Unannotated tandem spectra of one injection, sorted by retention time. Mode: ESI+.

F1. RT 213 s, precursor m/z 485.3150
70.0712 30, 84.0480 47, 97.0802 16, 102.0613 24
106.0714 16, 109.0714 7, 115.0930 100, 117.0580 12
131.0569 14, 144.0301 8, 147.0892 9, 159.1085 8
166.1263 9, 169.9780 13, 173.1443 8, 206.1980 8
208.1120 18, 213.1096 10, 219.1201 10, 301.8337 9
307.1520 16, 309.1852 11, 311.1671 11, 329.0619 9
342.1867 9, 346.0862 8, 347.1094 27, 370.0141 8
385.3067 9, 390.8089 11, 404.1852 9, 416.8348 13
419.9617 14, 426.2684 11, 445.8074 9, 485.3201 12

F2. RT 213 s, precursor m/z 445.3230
91.0593 94, 93.0746 67, 95.0890 50, 105.0753 94
107.0923 48, 109.1057 33, 117.0741 31, 119.0891 55
121.1093 34, 128.0675 35, 129.0685 33, 130.0800 32
131.0924 69, 133.1079 90, 142.0793 31, 143.0897 56
145.1075 100, 147.1226 54, 155.0915 42, 159.1224 37
169.1062 60, 171.1217 25, 174.1358 32, 181.1086 26
183.1235 66, 185.1390 43, 195.1212 30, 197.1407 40
207.1218 28, 225.1668 40, 233.1401 26, 236.1527 28
237.1735 32, 261.1714 23, 277.2057 33, 347.8313 47

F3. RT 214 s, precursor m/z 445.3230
79.0562 16, 81.0739 14, 91.0577 60, 93.0742 47
95.0885 25, 105.0763 100, 107.0909 24, 117.0730 26
119.0928 25, 121.1089 19, 129.0756 32, 130.0821 12
131.0886 55, 133.1078 16, 143.0874 37, 145.1082 64
155.0915 28, 156.0978 15, 157.1080 46, 158.1128 11
159.1215 12, 167.0925 21, 169.1079 33, 171.1188 15
181.1096 27, 182.1150 15, 183.1230 44, 185.1408 12
195.1259 27, 197.1410 23, 199.1522 16, 207.1272 16
208.1284 13, 209.1370 15, 221.1455 14, 237.1706 24

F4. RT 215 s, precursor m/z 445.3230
79.0594 19, 91.0582 42, 93.0746 48, 95.0903 41
105.0731 100, 107.0901 63, 115.0566 27, 117.0751 32
119.0905 70, 128.0674 25, 129.0754 23, 131.0932 20
133.1047 17, 141.0768 25, 143.0908 52, 145.1062 43
147.1229 26, 155.0915 39, 157.1107 43, 159.1198 31
169.1079 40, 171.1228 32, 173.1374 17, 181.1091 37
183.1253 22, 184.1258 16, 185.1385 30, 195.1223 23
197.1401 30, 209.1367 36, 219.1227 19, 223.1556 25
235.1587 28, 237.1715 28, 247.1561 16, 263.1841 27

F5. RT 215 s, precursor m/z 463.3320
77.0427 39, 79.0592 36, 91.0598 73, 93.0739 53
95.0905 45, 105.0750 90, 107.0902 52, 113.0667 25
117.0753 23, 119.0883 44, 121.0701 25, 121.1062 26
129.0755 81, 131.0892 31, 133.1085 56, 141.0757 27
143.0926 100, 145.1070 97, 147.1240 38, 155.0916 59
157.1048 72, 159.1244 33, 169.1079 28, 171.1237 55
173.1393 22, 181.1092 54, 182.1169 28, 183.1217 99
185.1369 45, 195.1256 41, 197.1401 41, 209.1435 29
211.1551 53, 221.1428 30, 235.1547 26, 239.1857 34

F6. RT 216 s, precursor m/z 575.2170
86.0991 8, 129.0670 5, 146.0670 9, 157.0778 8
174.9734 5, 175.1268 5, 178.1332 6, 187.1173 6
197.1006 7, 199.0844 5, 210.1202 6, 211.1188 5
239.1210 12, 266.1662 8, 311.0921 5, 336.0818 10
339.2404 5, 353.1936 11, 359.1667 8, 361.1505 5
383.1909 7, 392.0859 6, 418.1667 7, 419.0111 5
421.1250 7, 431.2247 5, 436.0782 13, 501.1079 6
504.2051 5, 508.1795 5, 512.1528 7, 515.1948 8
516.7786 6, 539.2439 59, 540.2497 21, 575.2178 100

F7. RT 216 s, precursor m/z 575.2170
102.0799 10, 119.0569 8, 134.0522 8, 135.0861 15
136.1311 6, 157.0654 5, 161.1055 7, 173.0994 10
178.1304 5, 197.1364 6, 207.1260 5, 209.1201 20
230.1707 8, 234.0476 6, 238.1669 6, 247.1980 16
280.0456 5, 281.1350 5, 325.0716 6, 332.1421 5
351.0896 5, 356.1546 5, 440.3806 7, 455.3434 5
467.1183 6, 471.7003 6, 474.8131 9, 475.8365 7
493.3357 8, 502.0703 15, 515.1930 12, 530.1081 14
539.2338 69, 540.2374 6, 549.1602 5, 575.2178 100

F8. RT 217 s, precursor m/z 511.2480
91.0583 4, 105.0736 5, 129.0767 5, 133.1026 3
155.0893 4, 217.1267 12, 241.0907 5, 407.2310 100
408.2364 21, 409.2340 4

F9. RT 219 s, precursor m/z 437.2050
100.9627 3, 128.0903 3, 129.0624 3, 130.0712 11
132.0493 5, 145.0683 3, 146.0663 68, 147.0697 14
154.0793 5, 154.1171 3, 158.0636 12, 159.0694 10
164.1140 4, 168.0842 11, 185.1345 3, 192.0996 7
202.0652 3, 203.1220 3, 217.0873 4, 222.1497 3
237.0924 8, 256.1039 3, 259.1056 6, 261.1092 6
263.9133 8, 264.1931 4, 273.1120 13, 274.1193 7
285.0529 4, 292.9270 5, 298.1646 3, 303.1244 12
316.3294 3, 376.3059 3, 396.2505 5, 437.2111 100

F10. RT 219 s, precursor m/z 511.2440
81.0774 14, 91.0605 19, 93.0741 18, 95.0969 6
101.0562 7, 105.0739 7, 107.0538 14, 108.0240 6
114.0940 14, 117.0742 9, 127.0628 10, 131.0946 14
132.0873 15, 134.1079 6, 139.1283 9, 147.1245 21
155.0923 20, 165.0751 15, 172.0828 9, 181.0253 7
208.0982 11, 210.1601 7, 213.0965 8, 217.1271 28
231.1127 10, 240.2357 9, 241.0945 16, 242.0962 16
299.2711 25, 324.2708 9, 329.1898 13, 354.1348 6
389.2305 9, 407.2296 100, 408.2336 53, 450.3872 6

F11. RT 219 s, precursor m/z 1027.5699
360.1972 1, 517.2506 1, 588.2764 1, 642.3074 2
688.3135 1, 759.4368 1, 773.3925 1, 773.4235 1
823.4069 1, 858.4763 1, 886.4913 5, 887.4931 3
888.4939 1, 954.5341 1, 981.5783 1, 983.5592 1
999.5754 11, 1000.5865 4, 1001.6005 1, 1009.6110 1
1027.5756 100

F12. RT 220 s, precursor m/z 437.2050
93.0485 3, 99.9861 4, 105.0767 6, 128.0551 3
130.0728 8, 140.1271 3, 146.0642 28, 146.1023 3
147.0692 7, 147.0857 3, 153.9836 3, 158.0675 14
179.1095 3, 183.1246 5, 187.1191 3, 194.0953 3
198.1124 3, 199.1259 3, 208.1283 3, 213.0959 10
217.1449 3, 223.1208 4, 224.1533 3, 243.1160 3
249.0337 3, 254.0290 5, 255.0952 5, 273.1144 3
283.1167 3, 303.1207 4, 345.8284 3, 367.3074 4
396.1071 3, 408.2050 3, 413.1032 4, 437.2089 100

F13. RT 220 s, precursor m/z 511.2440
77.0442 9, 79.0633 8, 81.0718 27, 91.0619 38
95.0910 12, 105.0720 9, 109.1063 8, 117.0765 6
119.0900 6, 131.0914 9, 143.1012 10, 144.0439 10
146.0705 7, 154.0731 16, 164.0499 7, 167.0897 8
172.0843 35, 174.1154 6, 183.0754 16, 185.2165 12
186.0472 9, 199.1507 6, 205.0899 7, 217.1266 23
242.1558 6, 258.9450 9, 260.2587 13, 271.1275 6
299.2665 24, 324.9465 6, 343.1899 11, 346.0212 15
390.4075 6, 407.2296 100, 408.2294 28, 410.0651 9

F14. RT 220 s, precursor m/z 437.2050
105.0718 1, 131.0731 2, 131.0916 2, 132.0507 2
146.0654 10, 147.0643 3, 159.0655 1, 167.1267 2
175.0836 1, 181.1017 2, 183.1911 2, 184.0878 1
212.1672 2, 212.8772 1, 218.1288 1, 241.9207 2
246.1203 2, 250.0286 2, 268.0697 2, 268.2675 3
273.1181 4, 278.8693 2, 287.2378 2, 296.7887 2
301.9929 3, 303.1313 4, 304.2280 1, 319.0202 2
324.1835 3, 328.8344 2, 341.0623 2, 350.8795 2
385.2840 3, 386.1482 2, 435.1047 2, 437.2062 100

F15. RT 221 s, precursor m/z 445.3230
91.0575 73, 93.0742 71, 95.0895 50, 105.0753 100
107.0903 24, 115.0589 26, 117.0738 31, 119.0905 74
128.0656 23, 129.0757 41, 131.0907 59, 133.1092 37
143.0918 59, 145.0986 29, 145.1098 89, 147.1235 21
155.0909 27, 157.1086 36, 159.1154 28, 167.0935 30
169.1093 42, 171.1243 27, 181.1079 24, 183.1236 28
185.1409 72, 195.1228 47, 196.1308 22, 197.1420 26
199.1522 38, 207.1238 22, 209.1394 34, 210.1472 24
221.1403 47, 223.1629 39, 235.1541 26, 237.1709 30

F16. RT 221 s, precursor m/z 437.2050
92.0691 3, 107.0538 2, 115.0511 6, 119.0922 5
130.0714 3, 138.1220 6, 139.0392 2, 141.0653 3
145.0580 3, 146.0655 22, 147.0728 2, 148.0633 2
148.0809 5, 158.0616 10, 159.0721 4, 163.0420 2
163.0814 2, 168.0914 2, 190.1356 4, 191.0932 2
195.1230 2, 211.9414 3, 221.0058 2, 226.1294 3
237.1746 2, 238.0989 2, 243.1151 2, 252.9659 2
257.1207 2, 277.9956 2, 303.1342 14, 304.1311 3
349.2830 3, 394.1134 3, 396.2624 5, 437.2106 100

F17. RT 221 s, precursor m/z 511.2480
79.0583 16, 81.0744 36, 83.0908 17, 95.0948 29
97.1068 6, 105.0763 20, 107.0890 17, 109.1036 17
111.1132 7, 114.0971 49, 123.0606 9, 123.1224 17
124.0261 8, 125.1016 9, 129.0726 6, 137.1351 8
146.1219 6, 152.0338 7, 161.1298 8, 167.0606 11
172.0811 60, 173.0839 10, 186.1169 10, 190.0938 15
193.1576 14, 215.1436 6, 219.1141 10, 220.1190 13
243.2473 9, 264.0097 12, 299.2671 100, 300.2850 9
334.9803 7, 407.2260 68, 408.2329 42, 511.2474 32

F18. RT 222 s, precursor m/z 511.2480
71.0920 3, 79.0580 4, 81.0721 13, 85.1062 6
86.1091 3, 93.0783 3, 95.0902 57, 96.0942 3
97.1063 11, 98.1117 8, 99.0670 3, 105.0746 4
109.1041 7, 111.1258 4, 114.0968 63, 115.0982 4
123.1220 11, 124.0162 8, 135.1209 4, 137.1379 8
139.1358 3, 151.1531 3, 167.0914 3, 172.0824 4
239.0494 8, 243.2369 15, 245.1381 4, 299.2668 100
300.2733 35, 317.1883 4, 407.2281 8, 408.2300 4
511.2469 18

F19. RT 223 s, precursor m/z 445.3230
67.0585 22, 79.0586 31, 81.0748 40, 91.0582 55
93.0753 72, 95.0899 35, 105.0737 100, 107.0901 38
117.0763 24, 119.0889 62, 121.1030 28, 131.0928 34
133.1063 44, 141.0713 22, 143.0947 49, 145.1087 70
155.0914 34, 157.1048 24, 159.1210 22, 167.0890 22
169.1091 42, 171.1263 33, 179.0874 28, 181.1062 30
182.1123 25, 183.1254 40, 185.1386 24, 193.1089 23
195.1243 55, 197.1376 46, 199.1566 27, 209.1378 45
211.1560 26, 233.1421 23, 235.1560 24, 347.8246 22

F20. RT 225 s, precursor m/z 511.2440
69.0744 4, 71.0896 3, 81.0737 16, 83.0898 8
85.1057 9, 95.0904 30, 97.1055 4, 109.1060 18
114.0961 50, 115.0987 4, 123.1218 8, 137.1381 5
243.2399 11, 299.2679 100, 300.2716 24

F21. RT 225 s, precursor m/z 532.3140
69.0741 4, 83.0916 16, 86.1014 4, 91.0596 4
95.0897 16, 96.0893 8, 109.1060 6, 111.1189 6
114.0911 4, 120.9700 33, 135.0847 4, 136.0779 100
137.0853 4, 137.1135 22, 137.1395 5, 138.8823 4
151.1536 5, 152.1616 4, 154.0876 17, 155.1157 3
155.1261 4, 159.0914 5, 217.0821 5, 234.0590 59
235.0651 5, 235.0920 24, 236.0953 6, 261.2505 4
276.0894 6, 283.1801 10, 299.2649 63, 459.9156 6

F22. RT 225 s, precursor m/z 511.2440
67.0594 3, 69.0735 5, 71.0891 5, 81.0742 18
83.0900 6, 85.1055 14, 95.0897 30, 97.1051 7
109.1056 16, 111.1223 5, 114.0963 56, 115.0985 4
123.1224 11, 137.1386 5, 243.2415 11, 299.2682 100
300.2698 24, 511.2454 4

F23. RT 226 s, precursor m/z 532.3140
71.0929 8, 93.0688 8, 95.0896 23, 96.0895 7
97.1088 8, 103.0588 7, 105.0298 11, 109.1077 14
120.9717 70, 131.0912 8, 134.0716 9, 135.0887 16
136.0798 90, 137.1124 66, 138.1196 16, 151.1460 9
155.0958 9, 193.0850 13, 206.0125 6, 206.1197 6
217.0771 24, 234.0566 82, 235.0935 100, 273.1485 11
279.1795 13, 283.1759 12, 299.2673 97, 300.2777 6
305.9844 7, 324.6794 6, 344.2008 7, 351.1765 7
357.2493 8, 361.2069 19, 437.7169 6, 474.8219 11

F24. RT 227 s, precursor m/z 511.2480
67.0583 4, 69.0735 5, 71.0886 6, 81.0742 17
83.0896 8, 85.1053 8, 95.0898 29, 96.0960 3
97.1061 5, 109.1063 16, 111.1217 4, 114.0966 47
115.0979 4, 123.1225 7, 243.2406 14, 299.2678 100
300.2715 22, 511.2457 7

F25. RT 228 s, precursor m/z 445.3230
91.0588 64, 93.0729 43, 95.0925 25, 105.0749 100
107.0909 22, 117.0736 19, 119.0921 35, 121.1053 22
129.0711 43, 129.0809 19, 130.0825 16, 131.0882 36
133.1042 26, 143.0915 71, 145.1060 54, 147.1218 29
155.0920 43, 157.1073 55, 159.1253 25, 169.0962 18
169.1093 33, 171.1211 41, 181.1060 17, 183.1225 34
185.1337 23, 193.1089 16, 195.1281 23, 197.1359 23
209.1395 27, 219.1226 17, 221.1392 20, 223.1556 19
235.1569 14, 237.1756 20, 251.1849 14, 385.2820 14

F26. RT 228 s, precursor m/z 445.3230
81.0729 36, 91.0587 74, 93.0760 63, 95.0896 68
105.0737 100, 106.0748 23, 107.0886 46, 109.0713 31
117.0750 29, 119.0908 80, 128.0679 42, 129.0745 49
131.0894 46, 133.1055 63, 143.0945 57, 145.1054 69
147.1206 33, 155.0896 48, 157.1093 67, 159.1242 75
167.0916 23, 169.1072 56, 171.1214 57, 181.1087 26
183.1249 27, 185.1409 40, 187.1595 27, 197.1391 36
207.1256 32, 209.1368 70, 211.1569 26, 221.1387 29
235.1581 29, 237.1728 34, 347.8225 28, 385.2995 20

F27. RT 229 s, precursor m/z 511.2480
79.0589 4, 81.0748 14, 82.0776 5, 83.0904 9
85.1048 8, 95.0899 37, 96.0915 4, 97.1042 7
109.1073 13, 110.1112 3, 111.1248 4, 114.0962 55
123.1213 10, 137.1367 4, 151.1541 3, 243.2423 13
299.2677 100, 300.2682 17, 301.2767 8

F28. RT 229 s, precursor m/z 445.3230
91.0559 63, 93.0741 100, 95.0936 26, 105.0742 67
107.0892 40, 117.0763 35, 119.0887 51, 121.1051 32
129.0770 74, 131.0912 99, 133.1068 35, 141.0780 26
143.0907 50, 145.1066 85, 147.1209 44, 155.0884 25
157.1075 61, 159.1239 29, 167.0915 19, 169.1135 30
171.1224 39, 179.0932 22, 181.1097 36, 183.1231 58
185.1367 24, 195.1207 38, 209.1392 43, 211.1521 33
219.1309 20, 223.1584 22, 235.1552 19, 237.1725 24
249.1737 21, 251.1908 20, 347.8299 28, 445.3203 19

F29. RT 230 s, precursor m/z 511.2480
67.0585 3, 71.0904 7, 81.0751 11, 83.0910 8
85.1053 9, 95.0902 36, 97.1063 5, 103.0785 3
109.1072 17, 111.1204 3, 114.0954 48, 123.1195 5
243.2379 16, 299.2683 100, 300.2716 24

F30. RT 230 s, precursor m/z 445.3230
91.0592 63, 93.0748 78, 95.0895 50, 105.0741 90
107.0902 49, 117.0766 51, 119.0894 61, 120.0935 25
129.0770 34, 131.0914 36, 133.1062 52, 141.0770 31
143.0916 86, 145.1075 100, 147.1213 44, 155.0965 41
157.1057 36, 159.1198 27, 167.0936 25, 169.1095 68
171.1215 64, 181.1040 35, 182.1173 39, 183.1217 36
185.1402 26, 194.1138 25, 196.1304 31, 197.1399 26
207.1229 34, 209.1406 35, 211.1566 27, 221.1380 37
223.1538 26, 236.1625 26, 261.1743 34, 347.8311 34

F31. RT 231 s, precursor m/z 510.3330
71.0902 4, 81.0735 15, 83.0901 6, 85.1046 8
89.0627 4, 95.0903 25, 97.1031 4, 109.1051 11
111.1227 6, 114.0957 38, 123.1212 9, 172.0834 3
243.2432 10, 244.2418 3, 299.2681 100, 300.2710 13

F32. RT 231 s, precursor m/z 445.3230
79.0610 19, 91.0601 62, 93.0742 81, 95.0894 44
105.0737 100, 107.0920 23, 117.0743 46, 119.0906 42
129.0762 26, 131.0921 62, 133.1073 60, 135.1233 20
142.0836 30, 143.0911 65, 145.1079 80, 155.0890 35
157.1084 39, 159.1260 25, 169.1072 24, 171.1252 32
173.1391 34, 181.1069 24, 183.1222 42, 185.1385 33
195.1263 31, 199.1556 25, 207.1217 37, 209.1406 39
210.1478 20, 211.1570 21, 221.1401 33, 223.1586 25
233.1398 27, 235.1551 23, 249.1722 28, 445.3235 21

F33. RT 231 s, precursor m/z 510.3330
71.0886 6, 81.0729 17, 83.0927 8, 85.1057 9
95.0904 46, 96.0901 4, 97.1050 6, 109.1058 15
111.1200 8, 114.0966 46, 123.1220 5, 137.1321 4
172.0802 4, 243.2428 8, 244.2387 4, 299.2682 100
300.2733 14

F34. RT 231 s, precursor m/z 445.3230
67.0562 24, 79.0573 40, 91.0583 73, 93.0740 51
95.0867 34, 105.0743 82, 107.0900 32, 117.0737 37
119.0900 85, 129.0778 42, 131.0900 87, 133.1067 44
135.1219 23, 141.0763 20, 143.0930 53, 145.1073 100
151.0790 23, 155.0925 66, 157.1087 66, 159.1242 57
168.0975 19, 169.1098 48, 171.1209 76, 179.0892 21
181.1053 38, 183.1213 41, 195.1236 87, 197.1395 43
207.1204 29, 209.1367 34, 210.1439 32, 220.1258 19
221.1416 30, 223.1574 44, 225.1790 20, 235.1526 40

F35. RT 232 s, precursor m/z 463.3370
77.0437 36, 79.0597 25, 81.0735 26, 91.0600 59
93.0754 66, 95.0546 22, 95.0908 50, 105.0745 78
107.0899 37, 117.0753 43, 119.0904 70, 131.0915 56
133.1062 60, 135.1238 22, 142.0797 38, 143.0900 41
144.0925 33, 145.1062 100, 147.1218 36, 155.0904 46
156.1022 27, 157.1075 44, 159.1234 43, 169.1051 25
171.1239 59, 181.1056 41, 183.1216 69, 185.1376 49
195.1233 44, 197.1360 33, 209.1430 29, 211.1544 29
223.1545 40, 225.1685 24, 237.1650 26, 347.8303 21

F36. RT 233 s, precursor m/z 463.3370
77.0417 29, 81.0728 22, 91.0588 91, 93.0749 53
95.0882 45, 105.0749 100, 107.0899 24, 109.1047 28
115.0616 22, 117.0765 44, 119.0903 59, 121.1075 31
123.0855 31, 129.0756 27, 131.0919 51, 133.0711 30
133.1076 58, 141.0745 23, 143.0930 40, 145.1075 86
147.1257 22, 155.0894 27, 157.1077 31, 159.1237 45
169.1053 35, 171.1232 82, 181.1074 34, 183.1227 93
185.1395 38, 195.1244 52, 197.1432 36, 199.1541 22
207.1274 23, 209.1379 27, 211.1586 24, 225.1727 31

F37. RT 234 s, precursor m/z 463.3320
79.0593 25, 91.0589 54, 93.0744 33, 95.0899 62
105.0749 100, 106.0782 19, 107.0902 37, 109.1054 29
117.0746 44, 119.0923 61, 121.0727 19, 121.1050 43
129.0752 37, 131.0906 74, 133.1063 28, 141.0750 24
142.0846 18, 143.0902 57, 145.1080 94, 155.0912 28
157.1089 58, 159.1225 46, 167.0931 36, 171.1254 66
181.1086 37, 182.1116 30, 183.1251 46, 185.1386 63
195.1228 30, 197.1369 44, 199.1557 32, 209.1405 22
211.1565 22, 225.1740 20, 235.1568 26, 237.1693 18

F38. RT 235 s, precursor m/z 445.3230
91.0593 59, 93.0737 46, 105.0747 98, 117.0769 39
119.0904 74, 121.1086 22, 129.0755 32, 131.0927 56
133.1065 35, 141.0764 21, 142.0814 25, 143.0914 74
145.1079 100, 147.1239 43, 155.0903 49, 157.1079 51
159.1239 35, 169.1083 38, 171.1230 60, 173.1380 38
179.0912 23, 181.1095 24, 183.1224 51, 194.1186 25
195.1236 52, 197.1398 22, 207.1229 34, 209.1410 28
211.1505 38, 221.1432 36, 224.1604 20, 235.1568 21
237.1746 29, 262.1754 19, 347.8273 31, 445.3271 20

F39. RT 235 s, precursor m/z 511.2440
69.0764 7, 77.0425 6, 79.0557 6, 81.0732 6
85.1028 8, 91.0702 11, 95.0917 20, 97.1065 8
105.0718 12, 109.1071 22, 114.0957 33, 123.1176 6
123.1303 6, 127.1155 8, 133.1102 12, 135.0864 53
135.1066 6, 149.1339 10, 154.0680 9, 171.1240 6
173.1040 33, 196.1310 9, 223.0086 9, 243.2446 13
244.2463 10, 292.9907 7, 299.2698 100, 300.2653 24
301.2864 10, 322.1567 8, 324.1026 8, 327.1420 9
338.3218 7, 423.1884 9, 451.2258 14, 470.0565 6

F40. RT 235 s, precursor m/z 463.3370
79.0573 35, 81.0749 44, 91.0585 86, 93.0756 45
95.0904 76, 105.0742 96, 107.0905 39, 117.0767 32
119.0913 73, 121.0652 25, 121.1059 24, 128.0686 24
131.0916 40, 133.1063 52, 141.0754 47, 143.0921 70
144.0988 22, 145.1076 100, 147.1227 24, 155.0932 35
157.1102 40, 159.1227 62, 169.1091 46, 171.1202 77
173.1008 23, 183.1229 82, 185.1356 32, 187.1548 26
193.1042 31, 195.1233 46, 197.1412 37, 208.1323 23
209.1375 23, 211.1581 31, 225.1705 23, 239.1851 30
